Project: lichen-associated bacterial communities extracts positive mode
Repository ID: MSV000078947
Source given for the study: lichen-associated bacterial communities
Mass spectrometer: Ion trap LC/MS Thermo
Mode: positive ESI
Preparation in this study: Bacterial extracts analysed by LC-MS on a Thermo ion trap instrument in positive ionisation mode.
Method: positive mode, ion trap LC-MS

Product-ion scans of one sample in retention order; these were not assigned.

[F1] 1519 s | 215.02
{"mz_values": [214.95, 199.41, 198.31, 197.02, 196.18, 184.99, 158.94, 157.90, 157.29, 140.82, 128.51, 119.82, 116.82, 114.94, 106.89, 98.86, 78.77],
 "intensity_values": [5, 2, 2, 8, 1, 69, 11, 100, 29, 15, 4, 2, 1, 1, 1, 17, 2]}

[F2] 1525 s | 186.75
{"mz_values": [187.01, 182.62, 181.66, 180.73, 176.51, 169.98, 168.86, 167.96, 163.72, 159.63, 158.99, 155.86, 153.79, 146.54, 145.01, 142.78, 142.08, 135.75, 128.98, 114.76, 88.81, 88.18, 79.71, 69.01],
 "intensity_values": [9, 6, 52, 6, 9, 12, 7, 5, 100, 1, 27, 1, 22, 26, 14, 4, 3, 15, 34, 14, 4, 3, 2, 2]}

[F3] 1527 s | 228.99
{"mz_values": [228.80, 211.97, 210.91, 209.99, 205.98, 204.62, 200.08, 199.03, 192.68, 186.41, 183.18, 181.43, 170.90, 160.00, 158.73, 156.89, 148.03, 146.78, 140.93, 138.95, 128.82, 126.94, 118.75, 118.02, 110.89, 101.18, 100.01, 82.96, 70.79, 70.11],
 "intensity_values": [20, 1, 100, 22, 2, 5, 4, 3, 9, 4, 5, 2, 2, 3, 2, 3, 1, 62, 12, 1, 50, 2, 2, 1, 3, 7, 2, 4, 3, 1]}

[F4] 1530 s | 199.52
{"mz_values": [199.31, 194.32, 183.30, 181.97, 180.98, 177.51, 176.78, 176.03, 175.11, 173.38, 171.98, 171.33, 166.78, 162.86, 158.72, 158.03, 157.10, 154.13, 153.32, 152.05, 141.87, 135.02, 130.82, 121.32, 110.99, 92.85, 85.84, 83.94, 74.95],
 "intensity_values": [41, 15, 5, 50, 100, 59, 28, 46, 35, 8, 21, 9, 7, 34, 20, 62, 12, 22, 14, 13, 18, 11, 4, 3, 11, 11, 8, 18, 5]}

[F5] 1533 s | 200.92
{"mz_values": [200.63, 194.57, 182.89, 181.83, 177.54, 176.42, 172.94, 164.92, 158.66, 155.11, 152.75, 146.81, 145.83, 140.97, 130.84, 128.81, 128.10, 127.34, 126.59, 110.94, 107.44, 101.33, 100.61, 72.95],
 "intensity_values": [4, 1, 29, 2, 3, 10, 5, 5, 9, 3, 2, 10, 2, 1, 1, 100, 7, 1, 2, 21, 2, 1, 6, 2]}

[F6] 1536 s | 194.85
{"mz_values": [195.15, 191.14, 181.94, 180.86, 180.00, 177.88, 176.82, 176.02, 175.25, 171.89, 170.61, 167.18, 166.18, 161.34, 159.22, 153.99, 148.17, 138.00, 136.95, 135.99, 134.95, 132.82, 124.82, 110.21, 108.63, 94.94, 92.90, 81.10, 58.89, 58.07],
 "intensity_values": [7, 5, 5, 9, 3, 2, 25, 5, 3, 2, 6, 7, 13, 2, 6, 7, 1, 96, 7, 9, 100, 4, 2, 4, 3, 1, 4, 2, 3, 9]}

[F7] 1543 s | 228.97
{"mz_values": [228.89, 225.73, 215.27, 213.10, 212.04, 210.96, 210.03, 205.71, 204.63, 203.10, 201.19, 192.80, 186.22, 182.95, 180.84, 159.63, 146.75, 145.67, 140.89, 128.69, 125.55, 110.92, 100.93, 87.11, 82.96],
 "intensity_values": [17, 2, 1, 3, 3, 100, 21, 2, 7, 1, 3, 13, 1, 3, 4, 1, 42, 9, 21, 45, 1, 9, 3, 2, 4]}

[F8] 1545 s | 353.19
{"mz_values": [353.10, 344.48, 340.76, 335.16, 327.68, 320.09, 317.48, 316.73, 306.77, 297.55, 293.03, 281.23, 273.09, 270.97, 267.06, 261.07, 254.20, 253.25, 252.52, 244.93, 239.03, 234.97, 231.03, 227.44, 226.82, 225.16, 223.02, 221.98, 211.18, 208.93, 199.21, 197.26, 195.04, 158.89, 148.65, 118.86],
 "intensity_values": [21, 9, 35, 100, 9, 11, 36, 32, 19, 38, 12, 9, 17, 31, 16, 9, 16, 51, 30, 27, 18, 43, 10, 16, 18, 43, 37, 13, 58, 10, 17, 21, 20, 22, 20, 27]}

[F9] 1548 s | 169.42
{"mz_values": [155.22, 154.11, 152.65, 152.03, 151.05, 148.65, 146.86, 145.34, 143.08, 141.79, 140.96, 128.99, 127.72, 124.84, 123.98, 123.05, 116.89, 112.88, 111.82, 111.14, 101.70, 98.90, 96.47, 92.91, 92.05, 71.05],
 "intensity_values": [11, 22, 6, 5, 31, 27, 1, 12, 26, 12, 100, 40, 11, 24, 4, 4, 9, 59, 10, 12, 10, 32, 23, 4, 45, 20]}

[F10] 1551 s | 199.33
{"mz_values": [199.28, 195.69, 180.85, 180.02, 179.02, 175.50, 162.91, 157.40, 152.82, 143.95, 142.89, 142.05, 140.01, 138.92, 121.05, 115.04, 113.02, 71.95, 66.35],
 "intensity_values": [4, 3, 100, 5, 5, 5, 13, 2, 3, 1, 1, 1, 2, 10, 2, 3, 5, 1, 1]}

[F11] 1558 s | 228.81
{"mz_values": [222.90, 216.91, 214.88, 212.01, 210.91, 210.21, 205.67, 204.87, 202.44, 201.24, 200.62, 193.02, 192.37, 187.69, 186.42, 181.97, 174.81, 160.05, 153.88, 146.80, 140.79, 138.56, 128.72, 114.08, 112.75, 111.09, 100.89, 82.74],
 "intensity_values": [2, 5, 1, 6, 100, 12, 4, 6, 1, 7, 8, 6, 7, 2, 4, 7, 4, 6, 3, 47, 10, 2, 44, 3, 3, 5, 7, 17]}

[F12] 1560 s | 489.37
{"mz_values": [489.50, 471.92, 470.80, 461.16, 458.07, 452.97, 452.12, 448.49, 447.06, 444.89, 431.09, 428.43, 424.94, 421.11, 419.27, 418.53, 417.71, 413.77, 403.38, 400.82, 399.32, 392.59, 389.29, 387.39, 385.25, 373.32, 349.25, 300.91, 289.90, 174.79],
 "intensity_values": [91, 62, 46, 54, 6, 17, 11, 9, 78, 53, 36, 45, 44, 16, 12, 100, 59, 35, 40, 3, 33, 54, 43, 27, 35, 18, 62, 9, 11, 16]}
